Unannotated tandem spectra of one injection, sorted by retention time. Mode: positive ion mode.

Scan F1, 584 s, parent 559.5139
masses = { 559.5161, 557.5013, 557.3896, 557.3277, 556.3763, 515.3185, 431.2068, 415.2505, 309.1695, 226.9512, 195.9700, 158.9648, 129.9814, 87.0418 };
heights = { 100.00, 16.59, 12.39, 8.19, 9.51, 18.36, 7.08, 7.52, 7.96, 24.56, 12.17, 10.84, 6.86, 20.57 };

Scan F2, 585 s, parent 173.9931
masses = { 173.9894, 133.9296, 128.0484, 126.0695, 107.9655 };
heights = { 84.99, 28.33, 41.65, 48.33, 100.00 };

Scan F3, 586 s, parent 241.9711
masses = { 213.9759, 195.9724, 189.0977, 172.9788, 171.0755, 159.0981, 141.0663, 125.9777, 90.9751, 85.1013 };
heights = { 100.00, 86.78, 60.35, 33.97, 49.05, 33.97, 43.39, 62.24, 32.07, 47.16 };

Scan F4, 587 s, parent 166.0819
masses = { 148.0877, 125.0845, 124.0861, 107.0584, 84.0435, 83.0602 };
heights = { 9.02, 11.39, 100.00, 4.20, 4.74, 7.84 };

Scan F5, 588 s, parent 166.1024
masses = { 125.0669, 124.0873, 107.0617, 83.0587 };
heights = { 5.68, 100.00, 6.08, 4.80 };

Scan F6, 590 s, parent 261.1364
masses = { 259.1380, 245.1019, 204.0777, 201.1077, 200.1243, 189.0900, 173.9953, 169.0965, 158.9606, 147.0147, 141.0795, 126.0279, 91.9843, 90.9761 };
heights = { 28.43, 18.95, 20.00, 22.10, 18.95, 42.10, 26.32, 24.20, 22.10, 17.90, 38.94, 45.27, 26.32, 100.00 };

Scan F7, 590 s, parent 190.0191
masses = { 173.0735, 173.0347, 172.0388, 151.0856, 150.0985, 149.0893, 149.0113, 148.0896, 122.0812, 105.0024, 104.0082, 92.0600, 89.0513, 87.9746 };
heights = { 5.54, 9.77, 6.84, 7.17, 11.08, 7.82, 5.21, 27.03, 9.45, 24.43, 100.00, 9.12, 8.47, 14.33 };

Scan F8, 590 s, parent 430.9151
masses = { 429.3227, 429.2788, 429.2196, 428.8136, 428.3026, 388.9384, 362.9193, 296.9867, 294.9333, 274.9254, 226.9498, 183.9697, 158.9637, 90.9757 };
heights = { 8.86, 35.23, 7.20, 6.46, 8.12, 7.20, 8.86, 7.38, 10.15, 9.59, 100.00, 6.46, 13.84, 20.85 };

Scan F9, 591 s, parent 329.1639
masses = { 218.1573, 213.9732, 207.1196, 197.0790, 195.9692, 158.9646, 149.0941, 149.0562, 148.0033, 137.0562, 127.0714, 123.0458, 90.9745, 87.9743 };
heights = { 14.48, 18.62, 37.93, 15.18, 14.48, 57.93, 23.45, 18.62, 15.86, 17.24, 20.00, 16.55, 100.00, 31.72 };

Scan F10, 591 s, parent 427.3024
masses = { 427.3018, 425.2847, 379.1535, 293.0971, 258.8897, 255.1257, 248.0135, 226.9506, 195.1007, 191.0210, 189.9946, 158.9609, 148.0030, 90.9768 };
heights = { 100.00, 6.84, 6.84, 5.36, 6.10, 5.55, 4.99, 46.02, 9.98, 5.91, 4.99, 13.68, 4.99, 9.43 };

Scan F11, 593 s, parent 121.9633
masses = { 122.1334, 122.0976, 122.0701, 121.9662, 121.9325 };
heights = { 4.39, 40.36, 9.43, 100.00, 3.95 };

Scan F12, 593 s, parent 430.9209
masses = { 429.2841, 429.2463, 428.2982, 295.9106, 227.9573, 226.9526, 195.9625, 170.0199, 169.0379, 168.0359, 158.9659, 151.0076, 123.0415, 90.9755 };
heights = { 48.58, 7.16, 17.14, 6.29, 8.68, 100.00, 6.94, 7.37, 6.51, 11.93, 19.52, 6.07, 6.51, 46.41 };

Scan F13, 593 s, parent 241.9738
masses = { 195.9649, 182.8913, 175.9536, 173.0779, 168.0751, 107.9642, 106.9489, 87.9745 };
heights = { 100.00, 43.89, 41.46, 65.86, 41.46, 39.01, 73.13, 87.78 };

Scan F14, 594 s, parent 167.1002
masses = { 167.1006, 151.0132, 150.0671, 125.0813, 124.0869, 124.0633, 84.0435 };
heights = { 32.15, 4.23, 7.68, 15.36, 100.00, 4.56, 13.57 };

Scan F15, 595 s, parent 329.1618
masses = { 327.2372, 283.1718, 270.1323, 235.9697, 220.0704, 216.0030, 207.1237, 198.0838, 193.1540, 184.9865, 179.0142, 158.9624, 148.0087, 90.9764 };
heights = { 31.52, 35.87, 29.35, 45.65, 30.43, 40.21, 72.83, 38.03, 30.43, 34.77, 44.56, 61.95, 65.23, 100.00 };

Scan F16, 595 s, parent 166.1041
masses = { 148.0851, 125.0836, 125.0684, 124.0869 };
heights = { 7.23, 11.95, 7.23, 100.00 };

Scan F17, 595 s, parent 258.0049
masses = { 256.2619, 256.1020, 240.2702, 240.2046, 216.0768, 190.0232, 165.0974, 157.0664, 153.0345, 148.0112, 133.9787, 107.9654, 105.0025, 90.9764 };
heights = { 13.18, 7.74, 10.03, 10.31, 9.17, 11.46, 9.45, 7.17, 8.88, 7.74, 8.59, 10.60, 14.61, 100.00 };

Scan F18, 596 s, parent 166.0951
masses = { 166.0981, 148.0878, 125.0831, 124.0859, 86.0624 };
heights = { 100.00, 5.70, 17.19, 69.14, 3.04 };

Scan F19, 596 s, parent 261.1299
masses = { 261.1292, 259.1118, 243.0237, 238.9933, 213.9895, 204.0817, 195.9789, 179.1203, 173.9947, 162.9971, 158.9615, 126.0294, 126.0138, 90.9756 };
heights = { 100.00, 3.87, 6.15, 6.60, 7.52, 4.33, 4.78, 4.56, 4.10, 10.71, 12.07, 17.09, 5.01, 38.26 };

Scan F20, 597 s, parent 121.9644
masses = { 121.9626, 108.0675 };
heights = { 100.00, 13.68 };

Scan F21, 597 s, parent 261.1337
masses = { 261.1303, 259.1895, 232.1415, 217.0941, 175.1198, 161.1173, 158.9723, 158.9540, 156.1000, 150.0675, 148.0055, 126.0267, 121.0568, 90.9786 };
heights = { 100.00, 4.44, 4.65, 4.44, 5.08, 4.44, 7.61, 6.13, 5.29, 4.86, 5.50, 15.65, 6.13, 18.81 };

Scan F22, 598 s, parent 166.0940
masses = { 148.0853, 125.0841, 125.0631, 124.0871, 84.0450, 83.0593 };
heights = { 5.81, 7.63, 4.33, 100.00, 4.94, 4.68 };

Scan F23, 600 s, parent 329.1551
masses = { 329.1554, 327.1802, 291.0834, 270.2834, 263.9557, 259.0718, 229.1483, 197.0720, 195.9722, 190.9674, 166.0959, 158.9610, 90.9759, 87.9782 };
heights = { 100.00, 5.37, 5.76, 4.61, 5.37, 5.37, 4.61, 6.14, 5.18, 5.18, 5.76, 23.23, 23.03, 6.91 };

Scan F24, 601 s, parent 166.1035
masses = { 148.0867, 125.0882, 125.0704, 124.0859 };
heights = { 14.58, 9.15, 9.41, 100.00 };

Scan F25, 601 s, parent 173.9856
masses = { 173.9855, 156.1730, 156.1330, 136.1000, 131.0631, 117.9681 };
heights = { 100.00, 61.34, 74.98, 50.00, 74.98, 90.91 };

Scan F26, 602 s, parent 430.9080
masses = { 429.2816, 429.1299, 428.3092, 347.1605, 296.9111, 295.8948, 255.1002, 226.9532, 162.9507, 159.9663, 158.9655, 158.9415, 147.0414, 90.9788 };
heights = { 56.93, 6.79, 20.63, 7.05, 7.05, 7.05, 9.40, 100.00, 7.31, 6.52, 13.84, 7.05, 8.36, 18.27 };

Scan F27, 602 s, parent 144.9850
masses = { 144.9823, 131.9602, 123.9632, 121.9652 };
heights = { 38.60, 10.30, 5.43, 100.00 };

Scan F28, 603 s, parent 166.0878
masses = { 148.0878, 125.0776, 124.0863, 84.0439 };
heights = { 9.02, 11.43, 100.00, 6.18 };

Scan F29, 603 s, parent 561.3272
masses = { 561.3199, 559.5219, 559.3773, 558.5025, 558.3972, 558.3341, 551.3767, 516.3190, 515.3199, 473.2849, 389.2006, 331.2260, 263.9604, 226.9561 };
heights = { 100.00, 60.45, 68.46, 8.17, 8.37, 6.27, 7.79, 7.03, 9.70, 8.37, 6.08, 5.70, 9.31, 12.16 };

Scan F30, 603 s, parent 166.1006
masses = { 166.0984, 125.0896, 125.0731, 124.0873, 121.9761, 81.0396 };
heights = { 100.00, 7.17, 4.80, 56.20, 2.43, 3.27 };

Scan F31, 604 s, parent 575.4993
masses = { 575.5029, 573.5018, 573.4268, 573.3616, 573.2939, 507.1886, 377.7519, 341.9832, 336.9782, 336.9226, 237.0713, 175.0347, 164.1312, 90.9747 };
heights = { 100.00, 7.01, 20.36, 29.86, 9.50, 7.69, 7.46, 7.69, 8.60, 7.69, 6.79, 7.69, 7.24, 13.35 };

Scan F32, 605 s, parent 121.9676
masses = { 121.9661, 120.0796 };
heights = { 100.00, 7.54 };

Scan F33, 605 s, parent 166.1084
masses = { 148.0884, 125.0714, 124.0867, 84.0411 };
heights = { 6.13, 7.05, 100.00, 8.31 };

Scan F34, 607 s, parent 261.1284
masses = { 261.1304, 246.1581, 199.0942, 199.0709, 191.9009, 174.0989, 163.1294, 126.0271, 125.0348, 124.0869, 119.0070, 101.0711, 90.9748, 86.9926 };
heights = { 100.00, 3.94, 4.10, 3.78, 4.73, 4.26, 5.52, 19.40, 4.73, 4.73, 5.05, 3.63, 24.77, 5.83 };

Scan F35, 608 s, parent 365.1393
masses = { 365.1380, 307.1339, 305.1705, 296.9898, 283.1147, 281.1116, 226.9502, 210.1231, 175.1330, 162.9965, 158.9644, 125.0704, 123.1125, 90.9766 };
heights = { 100.00, 10.54, 11.50, 11.18, 8.62, 10.54, 82.13, 9.91, 8.31, 23.00, 61.96, 7.99, 8.31, 85.94 };

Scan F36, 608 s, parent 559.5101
masses = { 559.5168, 557.4474, 557.3751, 557.3458, 557.2766, 556.3550, 354.8906, 346.9720, 275.0994, 226.9524, 223.9492, 216.9203, 195.9708, 87.0392 };
heights = { 100.00, 8.35, 11.48, 8.77, 9.39, 7.93, 11.07, 10.64, 8.77, 8.14, 7.93, 14.20, 10.64, 9.81 };

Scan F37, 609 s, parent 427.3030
masses = { 427.3031, 425.2229, 362.9254, 358.9427, 295.1121, 234.0271, 227.9626, 226.9555, 213.0191, 158.9652, 157.9696, 147.0133, 137.0546, 90.9748 };
heights = { 100.00, 40.50, 14.79, 9.33, 8.36, 9.64, 10.29, 40.19, 12.54, 9.97, 13.18, 8.04, 8.36, 48.24 };

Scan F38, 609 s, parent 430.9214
masses = { 429.2856, 428.3008, 389.1772, 365.1319, 365.0023, 362.9283, 294.9417, 242.0590, 235.1395, 227.9601, 226.9509, 158.9641, 133.0916, 90.9766 };
heights = { 52.98, 22.01, 9.24, 7.07, 8.15, 11.14, 11.96, 7.34, 6.79, 12.77, 100.00, 42.38, 7.61, 71.19 };

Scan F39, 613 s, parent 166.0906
masses = { 148.0876, 125.0725, 124.0867 };
heights = { 8.21, 11.53, 100.00 };

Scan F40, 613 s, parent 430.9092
masses = { 429.3246, 429.2859, 429.2350, 428.8046, 428.3031, 395.2529, 295.8961, 253.9273, 227.9531, 226.9522, 219.0262, 158.9662, 92.9801, 90.9760 };
heights = { 11.11, 49.15, 7.91, 6.78, 21.47, 5.65, 8.66, 5.46, 6.78, 100.00, 5.84, 25.81, 5.84, 23.17 };

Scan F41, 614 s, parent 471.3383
masses = { 471.3326, 469.3953, 469.3196, 469.2340, 402.9589, 341.9087, 327.0359, 304.9768, 293.1913, 281.0908, 233.0219, 200.9501, 174.0996, 170.0274 };
heights = { 100.00, 10.41, 10.41, 11.36, 12.62, 11.99, 11.04, 11.99, 10.41, 10.41, 19.87, 10.41, 10.41, 15.14 };

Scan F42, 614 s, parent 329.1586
masses = { 329.1560, 327.2502, 327.1737, 287.0079, 284.1606, 261.0699, 253.1463, 209.0453, 191.0089, 184.8913, 181.0949, 158.9634, 105.0037, 90.9766 };
heights = { 100.00, 5.92, 14.04, 6.36, 6.36, 6.14, 7.46, 5.92, 5.48, 7.89, 7.68, 14.04, 12.72, 49.12 };

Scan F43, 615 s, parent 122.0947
masses = { 122.0959, 108.0644, 107.0606, 94.0647 };
heights = { 100.00, 6.60, 5.38, 7.09 };

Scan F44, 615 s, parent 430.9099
masses = { 429.2817, 429.2478, 428.3139, 428.2691, 362.9176, 252.9720, 244.9704, 227.9528, 226.9512, 158.9638, 101.0691, 90.9745 };
heights = { 23.22, 7.49, 14.11, 5.62, 4.12, 4.37, 6.24, 6.62, 100.00, 25.98, 5.62, 14.48 };

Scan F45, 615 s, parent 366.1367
masses = { 335.1016, 301.9471, 297.0058, 251.0203, 240.9659, 203.1248, 195.9726, 194.0952, 184.8833, 162.9918, 158.9634, 151.0985, 90.9775, 87.9795 };
heights = { 72.21, 55.55, 61.10, 72.21, 51.84, 79.60, 66.65, 81.47, 57.39, 79.60, 100.00, 53.68, 90.70, 66.65 };

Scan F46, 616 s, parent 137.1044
masses = { 137.1081, 97.0737, 96.0690, 91.0454 };
heights = { 100.00, 6.08, 15.54, 7.09 };

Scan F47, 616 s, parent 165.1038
masses = { 148.0817, 125.0729, 124.0864, 121.9658, 107.0609, 83.0600 };
heights = { 10.92, 12.67, 100.00, 4.31, 10.92, 13.75 };

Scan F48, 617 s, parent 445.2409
masses = { 445.2399, 443.3350, 443.2844, 443.2039, 400.2382, 399.2278, 331.9411, 263.9643, 226.9448, 195.9757, 161.0835, 158.9627, 147.9907, 87.0466 };
heights = { 100.00, 72.17, 14.28, 18.40, 15.49, 10.66, 18.16, 11.62, 7.75, 15.98, 7.26, 13.07, 8.96, 8.96 };

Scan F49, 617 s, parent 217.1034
masses = { 217.1048, 203.1307, 173.9888, 158.0204, 132.0782, 96.8768, 90.9750, 80.9470 };
heights = { 100.00, 2.53, 3.79, 2.84, 3.16, 4.90, 11.53, 10.27 };

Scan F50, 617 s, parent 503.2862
masses = { 503.2823, 501.3687, 501.2926, 457.2825, 436.9255, 389.9048, 298.9802, 235.0327, 233.0150, 206.0838, 189.9944, 151.0116, 137.0620, 100.1134 };
heights = { 100.00, 9.55, 10.51, 16.56, 9.55, 20.70, 23.89, 10.19, 15.60, 9.23, 11.15, 14.33, 9.23, 9.23 };

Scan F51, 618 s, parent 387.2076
masses = { 385.2956, 385.2529, 385.1996, 341.1924, 283.1488, 258.9584, 255.1239, 254.0598, 216.9208, 191.0176, 169.0347, 167.1071, 148.0125, 105.0054 };
heights = { 21.63, 100.00, 13.46, 30.59, 16.32, 13.06, 15.92, 12.65, 12.24, 13.87, 22.03, 11.83, 11.42, 17.54 };

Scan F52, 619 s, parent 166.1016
masses = { 148.0855, 125.0825, 124.0865, 123.0840, 107.0594, 82.0255 };
heights = { 5.57, 13.98, 100.00, 5.87, 4.60, 4.50 };

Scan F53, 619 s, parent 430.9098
masses = { 429.2868, 428.3106, 310.1944, 293.1378, 227.9551, 226.9508, 220.7796, 169.0263, 162.9997, 158.9633, 158.9402, 147.0162, 101.0724, 90.9776 };
heights = { 28.00, 13.71, 4.86, 4.57, 4.86, 100.00, 4.86, 4.71, 4.14, 20.57, 5.71, 5.57, 4.57, 10.71 };

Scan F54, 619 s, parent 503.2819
masses = { 503.2835, 501.3498, 500.2534, 457.2800, 434.9909, 364.9681, 337.1048, 297.0048, 275.0623, 233.0294, 226.9530, 193.0311, 162.9948, 152.9623 };
heights = { 100.00, 15.49, 11.27, 14.78, 6.57, 10.33, 7.75, 7.51, 6.57, 7.75, 19.71, 7.51, 11.04, 7.04 };

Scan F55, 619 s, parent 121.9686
masses = { 121.9648, 83.0593, 81.0472 };
heights = { 100.00, 9.21, 9.65 };

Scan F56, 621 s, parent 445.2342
masses = { 443.3361, 443.2349, 398.0783, 332.9312, 331.9498, 263.9619, 233.0265, 226.9567, 223.0987, 195.9874, 177.1260, 168.0492, 90.9788, 87.9771 };
heights = { 100.00, 36.57, 31.04, 23.45, 67.59, 24.15, 26.22, 43.48, 20.69, 25.52, 20.01, 28.28, 21.39, 39.32 };

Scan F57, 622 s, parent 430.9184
masses = { 429.3272, 429.2723, 428.3023, 428.1804, 362.9249, 337.9535, 297.1339, 294.9345, 285.9222, 226.9521, 226.7696, 158.9636, 135.1764, 90.9760 };
heights = { 14.00, 23.07, 25.83, 5.72, 14.60, 6.90, 5.52, 6.90, 7.10, 100.00, 6.51, 38.65, 6.71, 41.63 };

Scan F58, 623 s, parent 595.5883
masses = { 593.4055, 593.2886, 505.9395, 504.9231, 504.8445, 386.9592, 368.9561, 362.9354, 331.9355, 311.2933, 283.0602, 226.9543, 213.9827, 195.9698 };
heights = { 15.47, 17.53, 18.90, 100.00, 15.47, 14.78, 52.93, 13.06, 24.06, 12.37, 14.09, 26.81, 16.83, 50.54 };

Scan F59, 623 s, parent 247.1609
masses = { 222.8195, 218.0580, 207.1427, 206.1379, 203.1352, 190.0963, 189.1078, 166.1036, 165.1188, 162.9936, 148.1273, 148.0868, 124.0856, 83.0620 };
heights = { 10.62, 5.31, 5.31, 13.87, 5.61, 5.61, 7.37, 7.67, 5.90, 5.31, 5.01, 14.75, 100.00, 5.31 };

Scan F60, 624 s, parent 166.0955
masses = { 166.0978, 125.0823, 124.0865, 107.0571, 83.0599 };
heights = { 91.60, 5.52, 100.00, 5.78, 5.01 };

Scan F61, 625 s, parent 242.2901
masses = { 201.1064, 200.0918, 195.9691, 195.1256, 186.1120, 175.0315, 174.0663, 173.9861, 172.9797, 142.1612, 107.9648, 90.9789, 87.9817, 85.0997 };
heights = { 48.56, 47.12, 84.29, 32.85, 41.41, 44.28, 38.57, 71.42, 57.12, 34.27, 100.00, 67.11, 42.85, 35.71 };

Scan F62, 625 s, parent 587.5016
masses = { 587.5093, 558.0397, 494.8887, 448.2265, 426.9128, 389.9382, 295.1237, 235.9604, 226.9524, 195.9493, 152.9595, 137.1385, 131.8475, 125.0995 };
heights = { 100.00, 10.16, 9.84, 10.16, 14.61, 11.11, 10.16, 12.70, 15.25, 10.16, 15.25, 10.80, 12.07, 10.16 };

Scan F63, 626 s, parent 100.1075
masses = { 83.0850 };
heights = { 100.00 };

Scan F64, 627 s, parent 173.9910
masses = { 173.9871, 159.1012, 136.1024, 133.0670, 131.0636, 118.0653, 107.9647, 89.0701, 87.9751 };
heights = { 100.00, 48.08, 32.69, 40.38, 78.85, 69.23, 32.69, 65.38, 46.15 };

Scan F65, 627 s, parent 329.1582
masses = { 329.1569, 283.1444, 244.0170, 237.9883, 215.9955, 207.1269, 195.9679, 184.2001, 183.0644, 160.9719, 158.9640, 137.0545, 90.9768, 80.0196 };
heights = { 100.00, 9.34, 5.84, 6.31, 6.31, 8.88, 5.84, 7.48, 12.85, 7.95, 11.68, 10.75, 31.08, 7.01 };

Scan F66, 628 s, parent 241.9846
masses = { 224.1635, 215.0406, 213.9789, 195.9683, 187.1098, 180.0777, 173.9767, 172.9775, 164.1197, 157.0970, 133.9781, 130.0599, 107.9674, 99.1171 };
heights = { 24.14, 32.18, 28.74, 73.55, 26.45, 18.39, 18.39, 19.54, 21.84, 47.12, 36.77, 21.84, 100.00, 36.77 };

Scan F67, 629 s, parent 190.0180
masses = { 190.0207, 174.1223, 172.0876, 171.9471, 158.0780, 149.0725, 148.0111, 147.0120, 134.0677, 107.0597, 105.0058, 104.0463, 104.0076, 87.9776 };
heights = { 7.52, 5.69, 9.15, 6.10, 8.94, 8.74, 5.49, 7.93, 6.51, 10.57, 12.19, 5.29, 100.00, 49.19 };

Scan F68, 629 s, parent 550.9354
masses = { 549.3726, 548.0144, 508.9614, 298.3520, 296.3316, 264.2661, 247.1353, 243.9423, 233.0273, 230.7476, 208.9623, 189.9782, 158.9595, 90.9740 };
heights = { 59.27, 55.57, 61.11, 63.00, 66.69, 55.57, 68.54, 74.08, 83.34, 61.11, 57.42, 53.73, 66.69, 100.00 };

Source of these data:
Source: Homo sapiens
Acquired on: impact
Study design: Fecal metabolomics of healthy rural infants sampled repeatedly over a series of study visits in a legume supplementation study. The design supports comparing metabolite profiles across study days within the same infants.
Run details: extract: ethanol-water (9:1); method: C18 reverse phase, ESI positive, Maxis Impact HD; material: feces; time: day 24; clinical group: healthy
Dataset: Malawi Legume Study
